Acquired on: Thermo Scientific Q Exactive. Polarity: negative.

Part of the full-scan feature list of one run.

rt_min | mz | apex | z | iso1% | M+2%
13.00 | 210.931 | 1.6e5 | - | - | -
13.00 | 121.944 | 1.5e5 | - | - | -
13.00 | 132.900 | 1.5e5 | - | - | -
13.00 | 162.839 | 1.2e5 | - | - | -
13.00 | 173.004 | 4.3e5 | - | - | -
13.00 | 208.934 | 3.7e5 | - | - | -
13.00 | 96.970 | 3.5e5 | - | - | -
13.00 | 250.981 | 3.0e5 | - | - | -
13.00 | 175.001 | 1.9e5 | - | - | -
13.00 | 226.996 | 1.5e5 | - | - | -
13.00 | 165.971 | 1.4e5 | - | - | -
13.00 | 252.978 | 1.3e5 | - | - | -
13.00 | 98.967 | 1.2e5 | - | - | -
13.03 | 131.046 | 2.1e5 | - | - | -
13.09 | 278.000 | 6.3e5 | - | - | -
13.09 | 224.023 | 5.5e5 | - | - | -
13.09 | 320.047 | 3.1e5 | - | - | -
13.09 | 192.990 | 1.8e5 | - | - | -
13.09 | 236.953 | 1.3e5 | - | - | -
13.12 | 253.086 | 5.8e5 | - | - | -
13.12 | 190.015 | 1.7e5 | - | - | -
13.12 | 254.981 | 1.2e5 | - | - | -
13.15 | 152.986 | 2.7e5 | - | - | -
13.18 | 229.991 | 8.7e5 | 1 | 5 | -
13.18 | 144.958 | 6.7e5 | - | - | -
13.18 | 332.992 | 5.8e5 | - | - | -
13.18 | 166.996 | 2.6e5 | - | - | -
13.18 | 313.018 | 2.4e5 | - | - | -
13.18 | 297.998 | 2.1e5 | - | - | -
13.18 | 100.992 | 1.8e5 | - | - | -
13.18 | 334.999 | 1.5e5 | - | - | -
13.18 | 368.076 | 1.4e5 | - | - | -
13.20 | 99.009 | 3.8e5 | - | - | -
13.20 | 159.066 | 1.6e5 | - | - | -
13.20 | 276.016 | 1.5e5 | - | - | -
13.20 | 286.054 | 1.3e5 | - | - | -
13.20 | 78.035 | 1.3e5 | - | - | -
13.20 | 306.028 | 1.3e5 | - | - | -
13.23 | 83.025 | 7.6e5 | - | - | -
13.23 | 145.069 | 5.6e5 | - | - | -
13.23 | 277.050 | 3.5e5 | - | - | -
13.23 | 239.014 | 1.5e5 | - | - | -
13.23 | 101.057 | 1.5e5 | - | - | -
13.26 | 118.091 | 5.5e5 | - | - | -
13.26 | 249.052 | 4.0e5 | - | - | -
13.26 | 153.981 | 2.8e5 | - | - | -
13.26 | 115.042 | 2.6e5 | - | - | -
13.26 | 151.018 | 1.7e5 | - | - | -
13.26 | 324.050 | 1.7e5 | - | - | -
13.26 | 139.984 | 1.2e5 | - | - | -
13.29 | 200.054 | 7.9e5 | 1 | 7 | -
13.29 | 118.009 | 5.8e5 | - | - | -
13.29 | 304.061 | 4.0e5 | - | - | -
13.29 | 280.028 | 2.4e5 | - | - | -
13.29 | 125.900 | 2.3e5 | - | - | -
13.29 | 122.975 | 2.0e5 | - | - | -
13.29 | 165.040 | 1.9e5 | - | - | -
13.29 | 245.114 | 1.9e5 | 1 | 23 | -
13.29 | 234.062 | 1.6e5 | - | - | -
13.32 | 203.028 | 9.5e5 | - | - | -
13.32 | 259.091 | 9.2e5 | 1 | 10 | -
13.32 | 119.976 | 5.6e5 | - | - | -
13.32 | 304.134 | 3.1e5 | - | - | -
13.32 | 115.044 | 2.8e5 | - | - | -
13.32 | 114.965 | 2.3e5 | - | - | -
13.32 | 119.048 | 1.8e5 | - | - | -
13.32 | 374.094 | 1.7e5 | - | - | -
13.32 | 237.109 | 1.2e5 | - | - | -
13.34 | 221.053 | 6.9e5 | - | - | -
13.34 | 176.009 | 3.8e5 | - | - | -
13.34 | 208.934 | 2.9e5 | - | - | -
13.34 | 223.050 | 2.5e5 | - | - | -
13.34 | 250.981 | 2.4e5 | - | - | -
13.34 | 100.040 | 2.3e5 | - | - | -
13.34 | 292.016 | 2.1e5 | - | - | -
13.34 | 122.033 | 2.0e5 | - | - | -
13.34 | 119.947 | 1.7e5 | - | - | -
13.34 | 231.087 | 1.5e5 | - | - | -
13.34 | 154.027 | 1.2e5 | - | - | -
13.36 | 302.045 | 5.2e5 | 1 | 9 | 11
13.37 | 123.902 | 7.8e5 | - | - | -
13.37 | 116.934 | 1.9e5 | - | - | -
13.37 | 127.897 | 1.3e5 | - | - | -
13.37 | 359.124 | 1.3e5 | - | - | -
13.39 | 132.868 | 9.3e5 | - | - | -
13.39 | 118.009 | 6.3e5 | - | - | -
13.39 | 273.052 | 5.9e5 | 1 | 8 | -
13.39 | 134.865 | 5.7e5 | - | - | -
13.39 | 142.020 | 4.2e5 | - | - | -
13.39 | 145.050 | 4.1e5 | - | - | -
13.39 | 114.936 | 4.1e5 | - | - | -
13.39 | 231.098 | 3.4e5 | - | - | -
13.39 | 148.991 | 2.8e5 | - | - | -
13.39 | 86.025 | 2.8e5 | - | - | -
13.39 | 224.803 | 2.6e5 | - | - | -
13.39 | 116.928 | 2.6e5 | - | - | -
13.39 | 207.081 | 2.5e5 | - | - | -
13.39 | 136.863 | 2.3e5 | - | - | -
13.39 | 308.098 | 2.0e5 | - | - | -
13.39 | 398.123 | 2.0e5 | - | - | -
13.39 | 226.801 | 1.9e5 | - | - | -
13.41 | 115.040 | 8.0e5 | 1 | 7 | -
13.41 | 202.072 | 3.8e5 | 1 | 10 | -
13.41 | 203.023 | 2.7e5 | - | - | -
13.41 | 125.900 | 2.5e5 | - | - | -
13.41 | 207.073 | 1.7e5 | - | - | -
13.41 | 79.957 | 1.5e5 | - | - | -
13.41 | 194.906 | 1.3e5 | - | - | -
13.43 | 118.093 | 2.6e5 | - | - | -
13.43 | 202.026 | 2.1e5 | - | - | -
13.43 | 331.072 | 1.5e5 | - | - | -
13.45 | 92.975 | 4.5e5 | - | - | -
13.45 | 225.017 | 2.0e5 | - | - | -
13.45 | 273.034 | 1.5e5 | - | - | -
13.47 | 170.046 | 5.9e5 | - | - | -
13.47 | 94.972 | 1.8e5 | - | - | -
13.47 | 100.077 | 1.4e5 | - | - | -
13.49 | 230.039 | 2.4e5 | - | - | -
13.49 | 286.102 | 2.3e5 | - | - | -
13.49 | 316.140 | 1.8e5 | - | - | -
13.51 | 256.082 | 8.6e5 | 1 | 12 | -
13.51 | 302.124 | 1.9e5 | - | - | -
13.51 | 259.057 | 1.9e5 | - | - | -
13.51 | 135.030 | 1.8e5 | - | - | -
13.51 | 226.102 | 1.4e5 | - | - | -
13.51 | 168.103 | 1.4e5 | - | - | -
13.51 | 275.113 | 1.3e5 | - | - | -
13.53 | 250.992 | 9.4e5 | - | - | -
13.53 | 784.149 | 8.4e5 | 1 | 33 | 9
13.53 | 174.040 | 5.0e5 | - | - | -
13.53 | 103.040 | 3.2e5 | - | - | -
13.53 | 336.050 | 2.4e5 | - | - | -
13.53 | 208.057 | 2.3e5 | - | - | -
13.53 | 138.970 | 1.8e5 | - | - | -
13.53 | 189.088 | 1.6e5 | - | - | -
13.53 | 167.043 | 1.6e5 | - | - | -
13.53 | 193.065 | 1.5e5 | - | - | -
13.53 | 324.050 | 1.5e5 | - | - | -
13.53 | 251.003 | 1.5e5 | - | - | -
13.54 | 288.109 | 7.9e5 | 1 | 16 | -
13.54 | 313.113 | 6.6e5 | 1 | 9 | -
13.54 | 227.065 | 5.4e5 | - | - | -
13.54 | 355.018 | 4.8e5 | 1 | 15 | -
13.54 | 130.998 | 4.7e5 | - | - | -
13.54 | 145.007 | 4.3e5 | - | - | -
13.54 | 231.062 | 3.9e5 | - | - | -
13.54 | 291.131 | 3.0e5 | - | - | -
13.54 | 522.027 | 2.3e5 | - | - | -
13.54 | 191.019 | 2.3e5 | - | - | -
13.54 | 334.065 | 1.9e5 | - | - | -
13.54 | 85.029 | 1.8e5 | - | - | -
13.54 | 167.011 | 1.6e5 | - | - | -
13.54 | 118.011 | 1.3e5 | - | - | -
13.56 | 367.056 | 6.4e5 | 1 | 11 | -
13.56 | 145.118 | 6.3e5 | - | - | -
13.56 | 471.082 | 4.7e5 | - | - | -
13.56 | 177.040 | 3.7e5 | - | - | -
13.56 | 290.124 | 2.1e5 | - | - | -
13.56 | 258.073 | 1.9e5 | - | - | -
13.56 | 261.073 | 1.4e5 | - | - | -
13.59 | 664.117 | 7.8e5 | 1 | 23 | -
13.59 | 249.055 | 5.2e5 | - | - | -
13.59 | 165.945 | 4.9e5 | - | - | -
13.59 | 101.072 | 3.2e5 | - | - | -
13.59 | 125.035 | 2.5e5 | - | - | -
13.59 | 229.011 | 1.7e5 | - | - | -
13.59 | 121.981 | 1.6e5 | - | - | -
13.59 | 260.058 | 1.6e5 | - | - | -
13.59 | 260.071 | 1.5e5 | - | - | -
13.59 | 286.050 | 1.4e5 | - | - | -
13.59 | 160.025 | 1.3e5 | - | - | -
13.59 | 107.025 | 1.2e5 | - | - | -
13.62 | 236.987 | 7.4e5 | - | - | -
13.62 | 145.005 | 6.5e5 | - | - | -
13.62 | 72.993 | 6.0e5 | - | - | -
13.62 | 145.116 | 4.7e5 | - | - | -
13.62 | 808.117 | 4.2e5 | - | - | -
13.62 | 337.057 | 3.2e5 | - | - | -
13.62 | 438.082 | 2.9e5 | - | - | -
13.62 | 74.004 | 2.3e5 | - | - | -
13.62 | 611.144 | 2.2e5 | - | - | -
13.62 | 235.991 | 1.8e5 | - | - | -
13.62 | 347.103 | 1.7e5 | - | - | -
13.62 | 383.114 | 1.6e5 | - | - | -
13.62 | 109.040 | 1.5e5 | - | - | -
13.65 | 328.058 | 9.8e5 | - | - | -
13.65 | 275.022 | 9.3e5 | - | - | -
13.65 | 394.135 | 3.5e5 | - | - | -
13.65 | 279.034 | 3.2e5 | - | - | -
13.65 | 262.093 | 3.2e5 | - | - | -
13.65 | 382.100 | 2.5e5 | - | - | -
13.65 | 267.072 | 2.1e5 | - | - | -
13.65 | 115.042 | 1.7e5 | - | - | -
13.65 | 143.071 | 1.7e5 | - | - | -
13.65 | 280.013 | 1.6e5 | - | - | -
13.67 | 651.115 | 6.9e5 | 1 | 33 | -
13.67 | 386.033 | 6.3e5 | - | - | -
13.67 | 288.066 | 5.6e5 | - | - | -
13.67 | 168.027 | 3.7e5 | - | - | -
13.67 | 104.001 | 3.3e5 | - | - | -
